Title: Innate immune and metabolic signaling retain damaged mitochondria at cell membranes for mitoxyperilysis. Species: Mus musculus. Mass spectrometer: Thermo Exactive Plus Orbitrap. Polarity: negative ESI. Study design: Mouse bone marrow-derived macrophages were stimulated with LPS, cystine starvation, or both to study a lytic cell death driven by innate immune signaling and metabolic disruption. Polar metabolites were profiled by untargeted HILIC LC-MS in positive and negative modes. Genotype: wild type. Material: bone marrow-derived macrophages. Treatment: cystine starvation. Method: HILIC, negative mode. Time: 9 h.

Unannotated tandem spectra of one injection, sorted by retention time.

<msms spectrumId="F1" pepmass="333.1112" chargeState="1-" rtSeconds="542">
<mz>298.0466 289.0870 192.0490 74.0066</mz>
<intensity>8 12 41 100</intensity>
</msms>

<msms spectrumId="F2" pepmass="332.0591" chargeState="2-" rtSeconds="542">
<mz>338.7759 324.6502 263.3702 222.0561 221.1787 141.3211 134.0475 115.3781 101.9278 81.6346 63.1202 62.6395 60.8263 58.7248</mz>
<intensity>91 73 80 61 52 67 100 63 59 70 53 58 60 51</intensity>
</msms>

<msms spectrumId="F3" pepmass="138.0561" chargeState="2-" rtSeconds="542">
<mz>152.5739 138.0562 135.2859 123.0327 120.9602 120.0454 114.8795 113.6406 113.4624 111.9375 110.0610 108.0455 108.0217 98.3981 94.9807 94.0296 92.0505 83.7206 80.8841 79.9573 66.9987 62.8427 54.7799 53.7461 51.5302 51.0271</mz>
<intensity>1 100 1 8 5 7 1 1 1 14 1 20 4 1 1 2 4 1 1 1 1 1 1 1 1 1</intensity>
</msms>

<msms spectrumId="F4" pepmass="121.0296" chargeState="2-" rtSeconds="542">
<mz>121.0296 92.0265 68.4963 61.9879</mz>
<intensity>100 1 1 1</intensity>
</msms>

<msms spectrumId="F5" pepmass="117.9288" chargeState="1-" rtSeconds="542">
<mz>117.9288 100.9259 59.0133</mz>
<intensity>100 12 1</intensity>
</msms>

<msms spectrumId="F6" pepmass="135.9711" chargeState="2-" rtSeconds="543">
<mz>135.9711 127.4528 123.8351 115.8340 109.9421 105.9604 94.0299 86.1759 80.9650</mz>
<intensity>100 1 1 1 23 3 1 1 7</intensity>
</msms>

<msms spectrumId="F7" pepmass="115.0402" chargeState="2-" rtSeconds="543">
<mz>115.0401 113.0246 97.9313 97.0294 89.7865 87.0560 71.0498 71.0135 69.0342</mz>
<intensity>100 4 7 5 1 1 38 20 18</intensity>
</msms>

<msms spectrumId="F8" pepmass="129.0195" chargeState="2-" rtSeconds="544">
<mz>129.0195 85.0293</mz>
<intensity>10 100</intensity>
</msms>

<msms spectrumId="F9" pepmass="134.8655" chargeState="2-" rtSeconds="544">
<mz>134.8655 99.9258</mz>
<intensity>100 1</intensity>
</msms>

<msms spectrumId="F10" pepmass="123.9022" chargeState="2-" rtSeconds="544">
<mz>123.9021 95.9842 95.9802 94.9808 80.9564 79.9571 74.1053</mz>
<intensity>100 1 1 1 1 4 1</intensity>
</msms>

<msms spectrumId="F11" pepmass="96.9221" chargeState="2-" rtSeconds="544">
<mz>96.9221 91.6340 81.9529 79.9570 79.9114 78.9588 77.4019 63.8327 58.3427 55.0183</mz>
<intensity>100 5 2 1 1 1 1 1 1 1</intensity>
</msms>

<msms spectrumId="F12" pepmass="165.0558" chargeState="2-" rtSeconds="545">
<mz>165.0559 147.0453 138.0562 121.0296 119.0503 108.0455 72.9928</mz>
<intensity>47 100 2 17 20 1 17</intensity>
</msms>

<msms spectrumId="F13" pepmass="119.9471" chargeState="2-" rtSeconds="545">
<mz>119.9471 92.0505 79.9571 61.9879</mz>
<intensity>5 2 4 100</intensity>
</msms>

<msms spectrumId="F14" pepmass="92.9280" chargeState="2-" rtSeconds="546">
<mz>92.9280</mz>
<intensity>100</intensity>
</msms>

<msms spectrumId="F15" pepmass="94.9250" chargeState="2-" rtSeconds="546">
<mz>94.9251 79.9571</mz>
<intensity>100 12</intensity>
</msms>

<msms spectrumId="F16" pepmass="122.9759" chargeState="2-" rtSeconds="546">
<mz>122.9759 94.9808 79.9571 78.9856 64.9698 59.0133</mz>
<intensity>100 53 58 1 2 1</intensity>
</msms>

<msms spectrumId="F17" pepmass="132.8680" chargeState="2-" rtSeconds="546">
<mz>132.8680 75.0084</mz>
<intensity>100 1</intensity>
</msms>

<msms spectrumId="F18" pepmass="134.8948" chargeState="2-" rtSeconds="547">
<mz>134.8947 99.9258</mz>
<intensity>100 1</intensity>
</msms>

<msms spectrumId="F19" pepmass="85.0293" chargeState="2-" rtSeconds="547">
<mz>97.8448 91.7396 85.0293 79.6002 79.0329 65.7346 60.4190 57.0233 52.8313</mz>
<intensity>1 1 100 1 1 1 1 1 1</intensity>
</msms>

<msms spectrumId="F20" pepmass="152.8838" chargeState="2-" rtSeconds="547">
<mz>174.5542 160.4879 157.7516 157.0726 136.1310 135.0313 116.2919 111.5914 110.0246 94.9808 94.9250 92.9280 78.9588 59.3803</mz>
<intensity>1 1 1 1 1 1 1 1 1 20 100 55 2 1</intensity>
</msms>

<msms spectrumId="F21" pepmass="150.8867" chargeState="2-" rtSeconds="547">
<mz>92.9280 91.6334 80.9650</mz>
<intensity>100 2 3</intensity>
</msms>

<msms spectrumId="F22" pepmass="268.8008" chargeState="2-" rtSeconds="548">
<mz>152.8838 150.8867 94.9250 92.9280</mz>
<intensity>8 5 66 100</intensity>
</msms>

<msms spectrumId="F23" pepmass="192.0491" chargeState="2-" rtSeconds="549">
<mz>192.0491 117.0347 91.0553 74.0244 74.0067 71.9910</mz>
<intensity>2 1 1 88 100 4</intensity>
</msms>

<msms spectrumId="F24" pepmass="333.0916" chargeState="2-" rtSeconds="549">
<mz>192.0491 171.0601 158.0613 74.0066 71.9910</mz>
<intensity>34 4 1 100 3</intensity>
</msms>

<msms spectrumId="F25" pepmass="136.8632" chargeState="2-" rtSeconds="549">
<mz>136.8630 99.9259 93.0457 93.0345 79.9572 78.9186</mz>
<intensity>100 1 2 10 1 1</intensity>
</msms>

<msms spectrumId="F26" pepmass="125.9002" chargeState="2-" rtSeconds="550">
<mz>125.8999 56.9798</mz>
<intensity>100 1</intensity>
</msms>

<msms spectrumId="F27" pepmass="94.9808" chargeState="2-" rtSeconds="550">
<mz>94.9808 79.9571</mz>
<intensity>100 29</intensity>
</msms>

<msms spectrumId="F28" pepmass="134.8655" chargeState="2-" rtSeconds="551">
<mz>134.8655 99.9258</mz>
<intensity>100 1</intensity>
</msms>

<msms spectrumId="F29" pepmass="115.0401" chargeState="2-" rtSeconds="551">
<mz>134.2716 115.0401 113.0246 97.9314 97.0296 91.1046 71.0499 71.0135 69.0342 62.9257 61.9877</mz>
<intensity>1 100 4 4 4 1 32 17 17 1 1</intensity>
</msms>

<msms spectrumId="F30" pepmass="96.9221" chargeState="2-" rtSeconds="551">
<mz>96.9221 81.9529 69.0342</mz>
<intensity>100 2 1</intensity>
</msms>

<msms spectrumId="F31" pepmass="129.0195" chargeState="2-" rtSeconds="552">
<mz>129.0195 85.0293</mz>
<intensity>12 100</intensity>
</msms>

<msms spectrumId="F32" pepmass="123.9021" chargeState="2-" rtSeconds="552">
<mz>123.9022 95.9842 95.9802 94.9808 80.9564 79.9571</mz>
<intensity>100 2 1 2 1 6</intensity>
</msms>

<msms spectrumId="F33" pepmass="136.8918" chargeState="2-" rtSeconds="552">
<mz>136.8919 99.9260 93.0458 93.0345 91.6326 79.9571 78.9186</mz>
<intensity>100 1 5 12 1 1 4</intensity>
</msms>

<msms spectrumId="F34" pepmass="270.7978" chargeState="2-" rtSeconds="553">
<mz>266.2308 253.1812 154.8811 152.8840 96.9221 94.9251 92.9280</mz>
<intensity>1 1 4 8 19 100 50</intensity>
</msms>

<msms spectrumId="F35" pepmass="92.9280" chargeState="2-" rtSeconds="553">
<mz>92.9279</mz>
<intensity>100</intensity>
</msms>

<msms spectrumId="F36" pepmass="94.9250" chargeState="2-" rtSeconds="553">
<mz>94.9250 79.9571</mz>
<intensity>100 13</intensity>
</msms>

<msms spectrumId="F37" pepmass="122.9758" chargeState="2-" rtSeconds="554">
<mz>122.9758 94.9808 79.9571 78.9857 64.9698 59.0133</mz>
<intensity>100 51 58 1 2 1</intensity>
</msms>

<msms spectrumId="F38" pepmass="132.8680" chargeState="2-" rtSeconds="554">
<mz>132.8680 75.0084</mz>
<intensity>100 1</intensity>
</msms>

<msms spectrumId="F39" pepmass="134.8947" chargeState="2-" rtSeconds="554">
<mz>134.8947 99.9257</mz>
<intensity>100 2</intensity>
</msms>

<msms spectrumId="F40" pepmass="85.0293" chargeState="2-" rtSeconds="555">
<mz>85.0293 72.3551 69.8234 66.2548 64.6110 62.3249 61.6662 55.9154 55.3823 53.8895 50.8611</mz>
<intensity>100 1 1 1 1 1 1 1 1 1 1</intensity>
</msms>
